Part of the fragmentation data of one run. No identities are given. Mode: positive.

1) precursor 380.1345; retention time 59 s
Peak,m/z (Th),intensity
1,362.1228,9
2,282.0989,5
3,268.0811,6
4,255.1045,9
5,254.1021,100
6,237.0944,5
7,236.0921,69
8,205.0496,24
9,203.0527,74
10,200.0440,30
11,191.0381,8
12,176.0716,10
13,155.0291,7
14,120.0438,11

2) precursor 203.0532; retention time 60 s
Peak,m/z (Th),intensity
1,188.0699,11
2,178.0501,15
3,170.0608,17
4,159.0932,22
5,146.0609,80
6,144.0825,36
7,143.0740,49
8,142.0638,21
9,132.0823,30
10,132.0453,20
11,130.0643,22
12,118.0651,100
13,115.0555,18
14,91.0550,10

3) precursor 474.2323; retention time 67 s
Peak,m/z (Th),intensity
1,474.2337,100
2,472.2167,25
3,456.2291,3
4,384.2035,9
5,310.1649,2
6,297.1317,12
7,295.1778,10
8,294.1708,15
9,292.1476,2
10,288.1102,12
11,203.0527,2
12,198.0748,2
13,110.0596,3
14,108.0444,5

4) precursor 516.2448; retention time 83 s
Peak,m/z (Th),intensity
1,516.2438,100
2,498.2392,1
3,457.2334,2
4,456.2253,5
5,427.2149,2
6,426.2126,3
7,355.1933,3
8,354.1891,7
9,337.0976,2
10,163.0418,3
11,155.0897,4
12,154.0874,32
13,137.0996,3
14,137.0589,1

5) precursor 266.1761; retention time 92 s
Peak,m/z (Th),intensity
1,266.1760,100
2,248.1675,17
3,236.1655,45
4,235.1595,8
5,221.1363,12
6,220.1323,83
7,218.1192,6
8,190.1596,5
9,174.1271,30
10,174.0969,6
11,132.0824,7
12,105.0708,7
13,105.0324,6
14,81.0726,6

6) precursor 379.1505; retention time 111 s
Peak,m/z (Th),intensity
1,361.1426,10
2,254.1027,35
3,253.0916,8
4,252.0864,45
5,236.0940,14
6,218.0651,36
7,203.0527,100
8,200.0489,9
9,182.0417,14
10,172.0638,10
11,164.0334,6
12,145.0834,10
13,144.0805,69
14,138.0538,7

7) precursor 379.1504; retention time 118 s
Peak,m/z (Th),intensity
1,361.1374,12
2,254.1017,12
3,219.0713,7
4,218.0653,36
5,203.0545,62
6,201.0539,5
7,200.0489,11
8,182.0453,10
9,172.0604,11
10,163.1007,9
11,154.0480,6
12,145.0790,13
13,144.0810,100
14,136.0369,11

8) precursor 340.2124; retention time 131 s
Peak,m/z (Th),intensity
1,340.2111,50
2,179.0709,4
3,154.0855,100
4,137.0614,5
5,109.0512,7

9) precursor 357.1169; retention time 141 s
Peak,m/z (Th),intensity
1,357.1155,18
2,355.1957,3
3,167.1074,4
4,165.0436,4
5,164.0443,8
6,163.0394,100
7,147.0419,4
8,145.0299,9
9,135.0452,11
10,117.0332,3

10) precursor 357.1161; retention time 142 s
Peak,m/z (Th),intensity
1,357.1163,24
2,354.1872,5
3,167.1104,6
4,164.0430,8
5,163.0397,100
6,145.0542,4
7,145.0265,12
8,135.0448,24
9,117.0317,6
10,107.0462,4

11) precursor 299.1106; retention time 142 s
Peak,m/z (Th),intensity
1,285.1243,21
2,207.0913,9
3,206.0829,5
4,198.0535,10
5,195.0927,100
6,182.0872,6
7,137.0598,6
8,127.0411,6
9,125.0214,6
10,109.0667,11
11,86.0976,9
12,81.0697,9

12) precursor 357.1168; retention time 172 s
Peak,m/z (Th),intensity
1,357.1154,100
2,339.1139,5
3,153.0550,5
4,149.0955,6
5,147.0476,5

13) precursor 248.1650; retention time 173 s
Peak,m/z (Th),intensity
1,248.1658,100
2,246.1455,2
3,233.1404,3
4,218.1158,10
5,203.1705,5
6,202.1625,3
7,188.1432,8
8,187.1351,7
9,160.1136,10
10,147.1038,2
11,146.0951,7
12,134.1006,2
13,133.1020,2
14,105.0712,3

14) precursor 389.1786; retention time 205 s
Peak,m/z (Th),intensity
1,389.1780,100
2,387.1651,17
3,249.0656,10
4,231.0542,17
5,227.1271,9
6,218.0880,8
7,217.0835,27
8,213.0466,15
9,197.0790,41
10,195.1004,39
11,189.1269,7
12,169.1202,11
13,150.0962,10
14,149.0966,77

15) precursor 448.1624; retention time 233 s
Peak,m/z (Th),intensity
1,448.1594,20
2,446.1696,8
3,429.0779,10
4,390.0897,29
5,389.0877,100
6,371.0742,29
7,346.0675,26
8,345.0580,11
9,343.0844,10
10,329.0667,27
11,314.0458,9
12,287.0556,8
13,206.0475,9
14,151.0412,19

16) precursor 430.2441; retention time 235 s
Peak,m/z (Th),intensity
1,430.2448,10
2,326.1362,4
3,242.1393,6
4,217.1280,13
5,216.1230,100
6,176.0942,4
7,165.0902,3
8,159.0650,31
9,123.1160,12
10,115.0377,13
11,102.0899,4
12,99.0451,5

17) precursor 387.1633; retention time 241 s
Peak,m/z (Th),intensity
1,387.1629,100
2,385.2231,7
3,385.1478,32
4,369.1472,8
5,367.1384,11
6,327.1400,4
7,266.1050,3
8,263.0832,3
9,225.1127,4
10,151.1161,3
11,133.1043,3
12,121.1028,2

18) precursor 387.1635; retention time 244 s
Peak,m/z (Th),intensity
1,387.1631,100
2,385.2151,1
3,385.1454,3
4,369.1572,6
5,301.0966,4
6,297.1301,3
7,241.0748,1
8,225.1053,2
9,206.1357,4
10,205.1320,39
11,179.1257,2
12,178.1199,9
13,127.0412,2
14,105.0715,1

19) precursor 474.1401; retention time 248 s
Peak,m/z (Th),intensity
1,361.0818,3
2,360.0803,23
3,359.0768,100
4,345.0567,7
5,344.0533,34

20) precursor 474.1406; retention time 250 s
Peak,m/z (Th),intensity
1,360.0809,21
2,359.0770,100
3,345.0572,7
4,344.0535,38

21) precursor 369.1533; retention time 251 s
Peak,m/z (Th),intensity
1,369.1540,100
2,367.2197,3
3,353.1633,3
4,351.1436,9
5,350.2340,4
6,304.2271,5
7,272.1286,3
8,259.0867,4
9,205.0505,7
10,202.1049,4
11,135.1172,3
12,121.1012,7
13,109.1020,3
14,105.0702,3

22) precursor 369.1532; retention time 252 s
Peak,m/z (Th),intensity
1,369.1524,100
2,367.2083,7
3,351.1433,6
4,350.2328,6
5,332.2213,7
6,305.2281,6
7,304.2309,18
8,286.2137,5
9,277.2145,5
10,150.0925,7
11,147.0447,7
12,135.1160,8
13,107.0841,5
14,91.0549,8

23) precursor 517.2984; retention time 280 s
Peak,m/z (Th),intensity
1,517.2991,100
2,515.2841,33
3,514.2690,1
4,499.2897,1
5,497.2731,1
6,355.2486,5
7,353.2317,2

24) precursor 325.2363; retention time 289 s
Peak,m/z (Th),intensity
1,325.2350,100
2,195.0779,5
3,174.0564,6
4,170.0942,6
5,147.1187,6
6,147.0787,6
7,147.0457,6
8,146.0597,5
9,145.0497,12
10,108.0409,5
11,105.0725,6
12,91.0515,6

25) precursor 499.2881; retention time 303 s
Peak,m/z (Th),intensity
1,499.2894,100
2,497.2755,60
3,483.2777,2
4,482.2766,5
5,481.2784,27
6,480.2660,4
7,479.2630,12
8,465.3173,2
9,337.2370,3
10,318.2166,3
11,317.2099,14
12,317.1687,2
13,203.0548,26

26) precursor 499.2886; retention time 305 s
Peak,m/z (Th),intensity
1,499.2872,71
2,497.2742,100
3,481.2742,12
4,480.2687,14
5,479.2647,48
6,319.2136,4
7,318.2159,4
8,317.2090,27
9,203.0525,44
10,201.0357,4

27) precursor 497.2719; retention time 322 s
Peak,m/z (Th),intensity
1,497.2739,100
2,495.2558,9
3,479.2674,6
4,335.2161,6
5,203.0534,17

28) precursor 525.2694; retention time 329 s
Peak,m/z (Th),intensity
1,525.2648,84
2,494.2447,32
3,493.2412,100
4,273.1700,9

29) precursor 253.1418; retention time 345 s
Peak,m/z (Th),intensity
1,153.0187,100
2,131.0493,19
3,103.0546,13

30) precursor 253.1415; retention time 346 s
Peak,m/z (Th),intensity
1,153.0191,100
2,151.0383,3
3,131.0500,26
4,103.0549,18

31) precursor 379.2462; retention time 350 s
Peak,m/z (Th),intensity
1,379.2460,60
2,345.0270,5
3,203.0524,100

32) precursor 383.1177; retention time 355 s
Peak,m/z (Th),intensity
1,381.2625,100
2,205.0679,4
3,204.0563,6
4,203.0528,94

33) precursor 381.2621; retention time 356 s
Peak,m/z (Th),intensity
1,381.2629,100
2,379.2406,1
3,253.1412,1
4,204.0551,1
5,203.0537,23

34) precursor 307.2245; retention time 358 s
Peak,m/z (Th),intensity
1,177.1396,3
2,170.9960,4
3,140.0421,5
4,139.0383,100
5,137.0591,12
6,111.0427,4
7,95.0494,22

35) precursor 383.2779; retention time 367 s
Peak,m/z (Th),intensity
1,383.2779,100
2,381.2620,5
3,205.0656,5
4,204.0559,4
5,203.0529,91

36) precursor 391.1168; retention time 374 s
Peak,m/z (Th),intensity
1,269.0819,9
2,241.0884,12
3,213.0930,14
4,167.0344,8
5,106.0359,8
6,105.0346,100
7,95.0471,5

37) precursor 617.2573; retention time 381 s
Peak,m/z (Th),intensity
1,558.0158,17
2,540.0058,47
3,477.9911,14
4,475.9952,10
5,455.9889,8
6,438.1974,25
7,437.1943,100
8,415.9722,7
9,413.9774,4
10,393.9716,8
11,351.9609,3
12,331.9552,4
13,309.0487,3
14,279.0392,4

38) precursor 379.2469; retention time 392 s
Peak,m/z (Th),intensity
1,379.2494,42
2,361.2358,9
3,203.0541,100
4,200.0460,5
5,191.0405,7

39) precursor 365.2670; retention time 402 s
Peak,m/z (Th),intensity
1,365.2670,100
2,363.2486,17
3,203.0547,24

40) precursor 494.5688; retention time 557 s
Peak,m/z (Th),intensity
1,494.5674,100
2,203.0539,4

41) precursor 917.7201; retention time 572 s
Peak,m/z (Th),intensity
1,917.7206,100
2,915.7047,3
3,780.5464,4
4,638.4831,4
5,637.4786,8
6,603.5432,2
7,600.5085,4
8,599.5049,4
9,598.4946,3
10,597.4853,2
11,365.1098,2
12,319.2256,6
13,262.2280,2
14,203.0538,2

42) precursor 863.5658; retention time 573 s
Peak,m/z (Th),intensity
1,861.5334,5
2,860.5324,6
3,859.5244,3
4,806.5654,5
5,605.5449,8
6,604.5389,51
7,603.5345,100
8,601.5240,4
9,578.5203,4
10,577.5255,4
11,284.0220,7
12,283.0189,33
13,265.2531,5

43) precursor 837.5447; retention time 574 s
Peak,m/z (Th),intensity
1,780.5556,5
2,654.5513,4
3,653.5499,9
4,579.5257,9
5,578.5239,47
6,577.5188,100
7,576.5069,5
8,575.5029,11
9,265.2548,6
10,239.2354,6
11,184.0745,7
12,109.1010,3

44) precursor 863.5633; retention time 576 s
Peak,m/z (Th),intensity
1,860.5341,7
2,806.5750,5
3,605.5408,9
4,604.5396,41
5,603.5348,100
6,601.5187,4
7,341.3064,4
8,284.0225,3
9,283.0177,22
10,267.2713,4
11,265.2553,3

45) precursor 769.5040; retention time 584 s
Peak,m/z (Th),intensity
1,769.4968,28
2,630.5541,8
3,629.5529,16
4,626.5190,8
5,625.5185,12
6,601.5212,10
7,600.5063,14
8,599.5030,34
9,597.4857,9
10,576.5062,14
11,575.5052,17
12,195.0034,100
13,184.0727,21
14,164.0090,10

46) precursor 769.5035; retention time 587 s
Peak,m/z (Th),intensity
1,769.4987,31
2,630.5526,8
3,629.5534,20
4,625.5203,12
5,601.5202,12
6,600.5074,15
7,599.5048,42
8,597.4898,10
9,576.5083,12
10,575.5054,21
11,365.1076,9
12,195.0034,100
13,184.0736,33
14,164.0091,10

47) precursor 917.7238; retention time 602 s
Peak,m/z (Th),intensity
1,917.7208,100
2,915.6990,3
3,878.7267,2
4,638.4874,4
5,637.4841,7
6,621.4756,2
7,617.5126,2
8,603.5355,5
9,600.5043,3
10,599.5035,4
11,598.4913,3
12,597.4914,4
13,337.2749,2
14,319.2250,7

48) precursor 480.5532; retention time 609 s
Peak,m/z (Th),intensity
1,480.5526,100
2,478.5438,5
3,203.0523,6

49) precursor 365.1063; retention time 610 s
Peak,m/z (Th),intensity
1,365.1074,100
2,204.0900,5
3,203.0535,21

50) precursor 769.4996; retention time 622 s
Peak,m/z (Th),intensity
1,769.4988,25
2,630.5530,5
3,629.5491,19
4,628.5372,9
5,627.5358,17
6,601.5216,9
7,600.5026,5
8,599.5051,21
9,597.4930,8
10,576.5051,7
11,575.5061,16
12,365.1067,17
13,195.0038,99
14,184.0736,100

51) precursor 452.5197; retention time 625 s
Peak,m/z (Th),intensity
1,452.5208,100
2,242.2862,3
3,203.0515,6
4,187.0362,22

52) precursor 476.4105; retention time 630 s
Peak,m/z (Th),intensity
1,473.3440,18
2,432.3571,36
3,431.3499,95
4,207.1009,38
5,193.0869,32
6,167.0695,100
7,151.0782,43

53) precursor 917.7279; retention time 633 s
Peak,m/z (Th),intensity
1,917.7201,100
2,915.7057,10
3,879.7396,3
4,638.4905,6
5,637.4834,10
6,621.4899,4
7,603.5338,5
8,600.5116,4
9,599.4996,8
10,598.4905,5
11,597.4875,4
12,340.0782,4
13,319.2197,4
14,203.0542,4

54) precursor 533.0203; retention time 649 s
Peak,m/z (Th),intensity
1,453.7898,4
2,408.7815,4
3,367.1174,6
4,366.1062,15
5,365.1063,100
6,363.7956,4
7,318.7928,6
8,284.2950,48
9,282.2784,5
10,203.0520,16

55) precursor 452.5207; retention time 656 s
Peak,m/z (Th),intensity
1,452.5214,100
2,203.0549,13
3,188.0426,4
4,187.0365,26

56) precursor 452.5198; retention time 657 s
Peak,m/z (Th),intensity
1,452.5211,100
2,203.0558,14
3,203.0298,5
4,187.0373,22

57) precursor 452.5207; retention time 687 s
Peak,m/z (Th),intensity
1,452.5189,100
2,193.0880,6
3,188.0400,5
4,187.0350,19

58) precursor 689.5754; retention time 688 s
Peak,m/z (Th),intensity
1,689.5705,100
2,489.3910,13
3,468.4100,8
4,467.4102,17
5,461.3637,7
6,439.3799,11
7,183.1734,5

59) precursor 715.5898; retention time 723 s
Peak,m/z (Th),intensity
1,715.5856,100
2,543.4378,5
3,433.3311,5
4,411.3447,11

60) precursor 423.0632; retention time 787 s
Peak,m/z (Th),intensity
1,421.2091,9
2,367.1223,4
3,366.1075,12
4,365.1061,100
5,267.0460,3
6,203.0566,13
7,185.0399,3
8,80.9484,3

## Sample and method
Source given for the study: food metagenome
Acquired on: maXis
Study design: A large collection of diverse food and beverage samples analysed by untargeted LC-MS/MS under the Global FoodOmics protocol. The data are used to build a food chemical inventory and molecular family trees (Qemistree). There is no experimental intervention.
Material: raw honey, wild
Method: dilution 1x
Project: GFOP - subsets - Qemistree
